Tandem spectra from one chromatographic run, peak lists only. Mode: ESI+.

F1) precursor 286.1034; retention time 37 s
strong (>30%): 115.0506 241.0614
medium (5-30%): 88.0222 116.0142 125.0047 127.0211 159.0218 170.0623 242.0486 243.0712

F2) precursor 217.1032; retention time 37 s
strong (>30%): 125.0055 171.0461 217.1040
medium (5-30%): 94.0415 172.0473 194.9470
weak (<5%): 120.0480 173.1090 204.0421 209.0785

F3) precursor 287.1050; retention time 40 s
strong (>30%): 115.0498 241.0640
medium (5-30%): 88.0189 116.0169 127.0184 159.0203 170.0565 215.1239 242.0543 287.1069

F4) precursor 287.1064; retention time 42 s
strong (>30%): 88.0210 115.0493 116.0170 241.0620 287.1073
medium (5-30%): 127.0211 159.0191 170.0629 198.0599 242.0511

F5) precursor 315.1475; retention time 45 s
strong (>30%): 149.0600
medium (5-30%): 105.0330 130.0558 150.0612 176.0454 315.1464
weak (<5%): 271.0877

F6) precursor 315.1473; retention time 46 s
strong (>30%): 149.0589
medium (5-30%): 105.0327 130.0565 150.0625 176.0489 315.1447

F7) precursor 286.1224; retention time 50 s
strong (>30%): 115.0495 159.0201 241.0651
medium (5-30%): 88.0229 116.0559 127.0209 242.0702 243.0602 286.1193
weak (<5%): 125.0057

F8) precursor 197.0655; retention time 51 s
strong (>30%): 140.0456 197.0664
medium (5-30%): 111.0418 112.0032 151.0818 164.0582 167.0778 175.9229 176.0700 190.9806

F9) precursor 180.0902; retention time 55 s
strong (>30%): 171.0854 180.0936
medium (5-30%): 127.0487 136.1078 138.0462 139.0552 143.1073 149.0411 155.0450 160.0666

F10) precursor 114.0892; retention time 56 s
strong (>30%): 114.0912
medium (5-30%): 80.0536 95.0446 96.0862 99.0048
weak (<5%): 90.9443

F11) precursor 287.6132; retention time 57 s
strong (>30%): 115.0502 159.0254 241.0631
medium (5-30%): 81.0324 127.0232 139.0372 167.0358 242.0673 243.0619 265.0847

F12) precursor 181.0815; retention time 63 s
strong (>30%): 181.0851
medium (5-30%): 97.9690 113.9632 128.9408 149.1151 159.9743 169.0602 170.0202 179.0198
weak (<5%): 155.9807

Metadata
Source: Homo sapiens
Acquired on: maXis
Material: feces
Title: Danone fermentation study
Tags: fecal, fermentation, fermented foods
Accession: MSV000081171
